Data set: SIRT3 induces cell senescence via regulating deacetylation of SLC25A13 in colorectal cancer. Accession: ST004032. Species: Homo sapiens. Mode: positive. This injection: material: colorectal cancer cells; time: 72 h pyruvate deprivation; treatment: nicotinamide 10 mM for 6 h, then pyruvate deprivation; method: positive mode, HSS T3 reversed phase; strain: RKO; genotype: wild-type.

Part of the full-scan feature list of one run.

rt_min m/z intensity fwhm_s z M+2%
1.60 207.9714 1.2e6 13 - -
1.60 305.9476 6.7e5 17 - -
1.60 438.7777 5.4e5 16 - -
1.60 518.7183 4.9e5 13 - -
1.60 176.1217 4.7e5 12 - -
1.60 374.0358 4.4e5 10 - -
1.60 104.1106 4.3e5 10 - -
1.60 458.7625 4.2e5 15 - -
1.60 494.7392 4.1e5 15 - -
1.61 158.9214 1.1e6 23 - -
1.61 260.0259 5.6e5 16 - -
1.63 382.0274 3.8e5 14 - -
1.64 284.8875 1.2e6 19 - -
1.64 315.0791 9.1e5 14 - -
1.64 169.9851 8.5e5 18 - -
1.64 221.9871 7.6e5 15 - -
1.64 352.0533 7.3e5 24 - -
1.64 516.7212 5.0e5 13 - -
1.64 202.9029 4.2e5 14 - -
1.64 178.0080 4.2e5 13 - -
1.64 279.9455 3.7e5 12 - -
1.66 164.0287 3.8e6 19 - -
1.66 320.8641 2.0e6 16 - -
1.66 283.9870 1.0e6 14 - -
1.66 378.8224 5.5e5 15 - -
1.66 283.9658 4.6e5 16 - -
1.66 341.9452 4.4e5 11 - -
1.66 380.8193 3.9e5 12 - -
1.67 360.0454 6.0e5 16 - -
1.67 357.0540 3.5e5 13 - -
1.68 216.0622 9.7e5 31 - -
1.68 190.9708 7.9e5 15 - -
1.68 404.8457 7.8e5 15 - -
1.68 502.8225 6.1e5 11 - -
1.70 262.9057 5.9e6 16 - -
1.70 382.8639 2.1e6 13 - -
1.70 240.9238 1.4e6 16 - -
1.70 278.8796 7.9e5 15 - -
1.70 322.8610 6.3e5 15 - -
1.70 212.9527 4.3e5 13 - -
1.70 323.0099 4.0e5 13 - -
1.70 163.1151 3.8e5 18 - -
1.70 172.9764 3.8e5 25 - -
1.70 462.8040 3.7e5 10 - -
1.70 98.9876 3.6e5 15 - -
1.70 440.8223 3.5e5 9 - -
1.71 360.8819 5.7e5 16 - -
1.71 168.9890 3.7e5 13 - -
1.73 124.0390 1.4e6 27 - -
1.73 338.0636 5.7e5 18 - -
1.73 309.1364 4.9e5 7 - -
1.73 255.0575 3.5e5 17 - -
1.73 297.0811 3.4e5 7 - -
1.74 116.9946 6.4e5 17 - -
1.74 100.9885 4.9e5 23 - -
1.76 182.0805 3.4e5 16 - -
1.77 143.0334 2.8e6 15 - -
1.77 126.0546 2.1e6 35 - -
1.77 196.9603 5.6e5 15 - -
1.78 113.0595 7.0e5 34 - -
1.78 195.0021 3.7e5 23 - -
1.80 113.0232 9.6e5 15 - -
1.80 109.0283 7.9e5 39 - -
1.80 112.0392 7.2e5 50 - -
1.80 249.1546 5.2e5 17 - -
1.80 132.0722 4.9e5 13 - -
1.80 118.0812 4.1e5 9 - -
1.81 81.0702 4.7e6 42 - -
1.81 143.0333 2.5e6 6 - -
1.81 157.0101 1.9e6 6 - -
1.81 263.1450 1.3e6 10 - -
1.81 369.2478 4.8e5 13 - -
1.81 243.0253 3.7e5 25 - -
1.81 138.1353 3.5e5 35 - -
1.83 178.9919 1.8e6 7 - -
1.83 283.1248 1.2e6 11 - -
1.83 200.9739 4.6e5 6 - -
1.83 125.0706 4.4e5 46 - -
1.83 298.9501 4.1e5 7 - -
1.83 287.2428 3.7e5 10 - -
1.84 346.0392 1.4e6 5 - -
1.84 186.9994 9.7e5 25 - -
1.86 335.0622 4.2e6 6 1 -
1.86 115.0387 3.1e6 23 - -
1.86 324.0576 2.6e6 6 1 -
1.86 330.0714 1.8e6 31 - -
1.86 310.1118 7.7e5 24 - -
1.86 306.1280 5.6e5 6 - -
1.86 234.9967 5.3e5 6 - -
1.86 192.9744 5.0e5 14 - -
1.86 368.0209 4.9e5 6 - -
1.86 357.0439 4.8e5 5 - -
1.86 140.9942 4.4e5 24 - -
1.86 455.0205 3.8e5 4 - -
1.86 431.0706 3.7e5 6 - -
1.87 102.0914 3.3e6 61 1 -
1.87 88.0395 7.3e5 46 - -
1.89 119.0894 5.5e6 8 - -
1.89 254.9741 1.6e6 15 - -
1.89 341.0018 6.2e5 24 - -
1.89 127.0750 4.2e5 33 - -
1.90 166.0525 5.9e6 3 - -
1.90 190.0117 3.9e6 37 - -
1.90 135.0023 2.6e6 16 - -
1.90 249.1069 9.5e5 6 - -
1.90 118.0813 5.8e5 8 - -
1.90 149.9397 3.5e5 11 - -
1.93 170.0416 4.5e6 8 1 -
1.93 140.0676 3.7e6 10 - -
1.93 362.9834 1.0e6 19 - -
1.93 113.0595 6.7e5 4 - -
1.93 279.1109 5.4e5 9 - -
1.93 269.1343 4.9e5 9 - -
1.95 255.0963 4.8e6 5 1 -
1.95 104.0528 2.6e6 3 - -
1.95 88.0759 2.0e6 42 - -
1.95 196.0995 1.2e6 6 - -
1.95 210.0162 6.9e5 14 - -
1.95 119.0832 6.4e5 6 - -
1.95 222.0962 5.1e5 21 - -
1.95 204.0083 4.3e5 7 - -
1.96 188.0344 3.3e6 17 - -
1.96 245.1120 5.6e5 5 - -
1.97 105.0698 4.3e5 37 - -
1.97 102.9990 3.9e5 6 - -
1.99 102.0550 5.3e6 10 - -
1.99 93.0548 1.8e6 236 - -
1.99 157.0345 6.3e5 4 - -
1.99 80.0210 5.6e5 34 - -
1.99 652.0489 5.2e5 17 - -
1.99 179.0163 3.9e5 4 - -
2.00 103.0390 3.2e6 29 - -
2.00 162.0754 2.0e6 9 - -
2.00 194.0214 1.6e6 14 - -
2.00 255.2306 1.4e6 382 - -
2.00 121.0645 1.2e6 43 - -
2.02 110.0600 2.1e6 109 - -
2.02 191.0476 1.7e6 6 - -
2.02 129.0542 1.2e6 56 - -
2.02 106.0500 7.2e5 9 - -
2.02 192.0099 3.4e5 26 - -
2.03 81.0702 4.4e6 3 - -
2.03 108.0444 1.3e6 36 - -
2.03 173.0913 4.4e5 8 - -
2.05 246.1073 4.2e6 7 1 -
2.05 136.0613 3.0e6 16 - -
2.05 141.0652 1.8e6 6 - -
2.05 148.0963 6.4e5 7 - -
2.06 160.1325 2.4e6 6 - -
2.06 87.0807 2.0e6 39 - -
2.06 217.0673 1.2e6 8 - -
2.06 297.0812 3.9e5 11 - -
2.06 230.9814 3.8e5 13 - -
2.06 192.0317 3.4e5 8 - -
2.06 331.9573 3.4e5 9 - -
2.08 167.0920 4.3e6 6 - -
2.08 130.0859 2.9e6 77 - -
2.08 161.9603 4.8e5 11 - -
2.09 125.0229 6.4e5 92 - -
2.09 119.0853 6.0e5 26 - -
2.09 113.0300 4.6e5 16 - -
2.09 179.9707 4.2e5 11 - -
2.09 156.1013 3.7e5 33 - -
2.10 190.9628 6.8e5 9 - -
2.10 160.0597 5.9e5 6 - -
2.10 155.0809 5.8e5 14 - -
2.10 413.0853 5.6e5 17 2 -
2.10 142.0493 4.6e5 28 - -
2.10 388.1076 3.7e5 7 - -
2.12 146.0918 3.8e6 4 - -
2.12 143.0333 3.0e6 18 1 -
2.12 233.9810 2.3e6 10 - -
2.12 126.0546 2.1e6 15 - -
2.12 124.0390 1.9e6 25 - -
2.12 113.0208 1.9e6 8 - -
2.12 207.9655 1.5e6 14 - -
2.12 223.0332 1.3e6 9 - -
2.12 201.0513 1.2e6 9 - -
2.12 168.0483 1.2e6 33 - -
2.12 251.9914 8.5e5 9 - -
2.12 113.0595 7.8e5 15 - -
2.12 279.9862 7.7e5 8 - -
2.12 609.0883 3.8e5 9 - -
2.12 321.0724 3.7e5 14 - -
2.12 126.0910 3.6e5 55 - -
2.12 299.0906 3.5e5 9 - -
2.13 115.0388 3.3e6 106 - -
2.13 146.0806 1.0e6 17 - -
2.13 287.1097 9.3e5 5 - -
2.13 174.9906 6.8e5 11 - -
2.13 164.0910 5.0e5 7 - -
2.13 108.9581 4.8e5 13 - -
2.13 193.0011 4.6e5 14 - -
2.15 341.0603 1.1e6 16 - -
2.15 301.9817 9.9e5 10 - -
2.15 346.0077 8.6e5 6 - -
2.15 205.9863 5.3e5 10 - -
2.15 208.0683 4.9e5 5 - -
2.15 175.0350 4.9e5 16 - -
2.16 81.0702 4.7e6 7 - -
2.16 189.1225 3.6e6 7 1 -
2.16 152.0490 2.7e6 5 - -
2.16 152.0466 9.9e5 8 - -
2.16 196.0198 6.9e5 13 - -
2.16 105.0004 6.1e5 13 - -
2.16 151.9761 4.4e5 9 - -
2.16 359.1169 3.8e5 3 - -
2.16 350.1015 3.5e5 10 - -
2.18 133.0259 6.6e5 9 - -
2.18 152.0433 4.1e5 6 - -
2.18 308.5814 3.5e5 4 - -
2.19 121.0645 1.1e6 10 - -
2.19 149.9979 9.2e5 11 - -
2.19 109.0283 8.4e5 304 - -
2.19 103.0583 4.8e5 11 - -
2.19 167.0809 4.0e5 11 - -
2.19 135.0352 3.9e5 3 - -
2.21 112.0504 4.6e6 7 1 -
2.21 153.0400 4.4e6 9 1 -
2.21 135.0296 2.5e6 8 1 -
2.21 317.1011 2.1e6 13 - -
2.21 150.0501 1.2e6 19 - -
2.21 128.0450 9.8e5 13 - -
2.21 184.0457 9.6e5 3 - -
2.21 498.0721 9.5e5 10 - -
2.21 96.8411 8.0e5 5 - -
2.21 304.1011 5.5e5 5 - -
2.21 150.0458 5.0e5 11 - -
2.21 308.0628 4.2e5 8 - -
2.21 454.1533 4.2e5 5 - -
2.21 89.0422 3.7e5 7 - -
2.22 395.1402 2.7e6 8 1 -
2.22 476.0902 2.7e6 7 1 -
2.22 110.0347 1.9e6 7 - -
2.22 151.0546 1.3e6 15 - -
2.22 111.0439 1.1e6 130 - -
2.22 134.0308 8.7e5 11 - -
2.24 244.0916 3.4e6 9 1 -
2.24 150.0514 2.9e6 12 - -
2.24 124.0390 2.0e6 5 - -
2.24 150.0628 1.8e6 15 - -
2.24 150.1177 9.2e5 12 - -
2.24 365.1107 7.2e5 10 - -
2.24 133.0364 6.4e5 9 - -
2.24 150.0477 6.3e5 14 - -
2.24 266.0734 5.2e5 4 - -
2.25 145.1217 4.4e5 7 - -
2.26 87.0265 3.6e6 13 - -
2.26 151.0573 3.1e6 12 - -
2.26 138.0544 1.1e6 3 - -
2.26 215.0152 1.0e6 20 - -
2.26 119.0894 9.7e5 11 - -
2.26 153.0568 9.5e5 11 - -
2.26 112.0392 8.8e5 348 - -
2.26 113.0595 8.1e5 7 - -
2.26 85.0109 5.8e5 8 - -
2.26 757.1349 5.1e5 10 - -
2.26 417.1221 4.4e5 9 - -
2.26 155.0697 4.3e5 7 - -
2.28 474.0921 4.1e6 6 1 -
2.28 85.0287 3.9e6 69 - -
2.28 104.1070 3.3e6 5 - -
2.28 124.0390 2.5e6 4 - -
2.28 339.0829 1.2e6 15 - -
2.28 114.0314 8.9e5 15 - -
2.28 140.0700 8.0e5 93 - -
2.28 229.9610 7.5e5 8 - -
2.28 95.0241 7.3e5 11 - -
2.28 119.0853 6.6e5 44 - -
2.28 105.0369 6.1e5 11 - -
2.28 217.1286 4.1e5 3 - -
2.29 97.0284 2.3e6 13 - -
2.29 149.0261 2.2e6 31 - -
2.29 115.0752 6.1e5 68 - -
2.29 133.0366 6.0e5 11 - -
2.29 212.9584 5.6e5 8 - -
2.29 170.0239 5.2e5 5 - -
2.29 157.1217 5.0e5 41 - -
2.29 139.0860 4.2e5 24 - -
2.29 295.9825 4.0e5 6 - -
2.31 96.0081 1.8e6 15 - -
2.31 649.0755 6.0e5 6 - -
2.31 166.0497 5.9e5 45 - -
2.31 280.0906 5.7e5 6 - -
2.31 154.0493 4.5e5 47 - -
2.31 257.9556 3.8e5 6 - -
2.31 362.9971 3.6e5 10 - -
2.31 88.0221 3.4e5 23 - -
2.32 290.1332 1.7e6 17 1 -
2.32 369.0050 7.2e5 10 - -
2.32 158.1169 6.1e5 13 - -
2.32 211.0679 5.8e5 5 - -
2.32 490.0867 4.2e5 8 - -
2.34 81.0702 4.8e6 14 - -
2.34 269.0731 1.6e6 8 - -
2.34 150.0380 9.9e5 21 - -
2.34 348.1384 8.5e5 5 - -
2.34 671.0569 6.4e5 8 - -
2.34 148.0391 5.5e5 70 - -
2.34 310.1117 5.3e5 15 - -
2.35 247.0913 1.6e6 7 - -
2.35 124.0753 3.6e5 60 - -
2.37 102.0550 4.4e6 16 - -
2.37 143.0333 3.4e6 22 - -
2.37 88.0759 2.2e6 36 - -
2.37 115.0500 1.8e6 251 - -
2.37 118.0497 8.3e5 392 - -
2.37 454.0834 8.0e5 7 - -
2.37 225.1304 5.4e5 31 - -
2.37 160.0961 4.8e5 123 - -
2.37 120.9806 3.9e5 18 - -
2.37 147.0646 3.8e5 17 - -
2.37 130.0542 3.7e5 6 - -
2.38 103.0390 3.1e6 40 - -
2.38 124.0390 2.8e6 7 - -
2.38 86.0603 2.5e6 130 - -
2.38 99.0441 2.4e6 70 - -
2.38 283.2618 1.3e6 386 - -
2.38 138.0544 1.2e6 17 - -
2.38 123.0438 8.9e5 60 - -
2.38 206.0473 8.0e5 12 - -
2.38 484.2743 3.5e5 15 - -
2.38 174.0131 3.5e5 13 - -
2.39 209.0548 2.8e6 7 1 -
2.39 428.0346 1.6e6 15 - -
2.39 155.0444 1.4e6 8 - -
2.39 250.1273 6.9e5 16 - -
2.39 229.9736 4.6e5 11 - -
2.39 283.0314 3.8e5 10 - -
2.41 224.1271 3.6e6 314 - -
2.41 259.0913 2.6e6 8 1 -
2.41 108.0444 1.4e6 45 - -
2.41 242.6408 9.2e5 10 2 -
2.41 179.0444 8.0e5 8 - -
2.41 418.1060 5.6e5 11 - -
2.41 206.1014 4.8e5 25 - -
2.42 203.1382 3.7e5 9 - -
2.42 450.0164 3.4e5 11 - -
2.44 615.1510 7.3e5 7 - -
2.44 113.0595 6.9e5 14 - -
2.44 246.9762 4.2e5 10 - -
2.44 274.0908 3.6e5 13 - -
2.45 139.0496 1.5e6 9 - -
2.45 122.0598 7.8e5 90 - -
2.45 135.0799 4.8e5 38 - -
2.47 81.0702 4.6e6 9 - -
2.48 338.0999 2.0e6 6 1 -
2.48 131.0334 6.5e5 109 - -
2.50 90.9479 2.0e6 48 - -
2.50 124.0390 2.0e6 5 - -
2.50 117.0544 9.5e5 94 - -
2.50 186.9802 5.1e5 43 - -
2.50 122.0631 5.1e5 7 - -
2.50 352.0532 4.2e5 7 - -
2.50 105.0368 3.6e5 9 - -
2.51 98.9842 5.6e6 4 - -
2.51 100.0758 1.6e6 128 - -
2.51 129.0542 1.3e6 50 - -
2.51 195.1220 4.8e5 22 - -
2.51 233.0581 3.8e5 7 - -
2.53 330.0714 4.7e6 10 1 4
2.53 361.1810 1.2e6 6 - -
2.53 113.0231 9.5e5 11 - -
2.53 338.0635 4.6e5 13 - -
2.54 233.0757 9.1e5 6 - -
2.54 255.0575 6.6e5 10 - -
2.54 179.0478 5.0e5 8 - -
2.54 134.0443 4.5e5 12 - -
2.54 346.0460 3.8e5 10 - -
2.54 188.0910 3.6e5 18 - -
2.56 138.0486 3.1e6 4 - -
2.57 124.0520 3.4e6 4 1 -
2.57 123.0493 1.9e6 8 - -
2.57 310.0755 6.7e5 10 - -
2.57 252.5722 3.8e5 7 - -
2.59 87.0807 2.3e6 19 1 -
2.59 123.0102 9.1e5 5 - -
2.59 178.0855 7.2e5 12 - -
2.59 113.0595 7.1e5 7 - -
2.59 221.0581 6.1e5 6 - -
2.59 286.0955 5.0e5 4 - -
2.59 362.0841 3.6e5 7 - -
2.59 95.0605 3.6e5 28 - -
2.60 123.0987 1.1e6 6 - -
2.60 447.0889 3.7e5 4 - -
2.62 184.0573 3.7e5 12 - -
2.62 78.0341 3.5e5 7 - -
2.63 80.0498 3.8e6 11 - -
2.63 96.0445 2.7e6 11 - -
2.63 137.0387 1.2e6 7 - -
2.63 79.0418 1.1e6 7 - -
2.63 247.1276 4.0e5 6 - -
2.63 281.2462 3.6e5 44 - -
2.65 259.0925 5.9e6 9 1 -
2.65 370.0505 1.1e6 16 - -
2.65 244.1281 5.0e5 19 - -
2.65 105.0447 3.6e5 4 - -
2.66 185.0913 1.1e6 10 - -
2.66 406.1435 7.6e5 7 - -
2.68 137.0399 1.8e6 6 - -
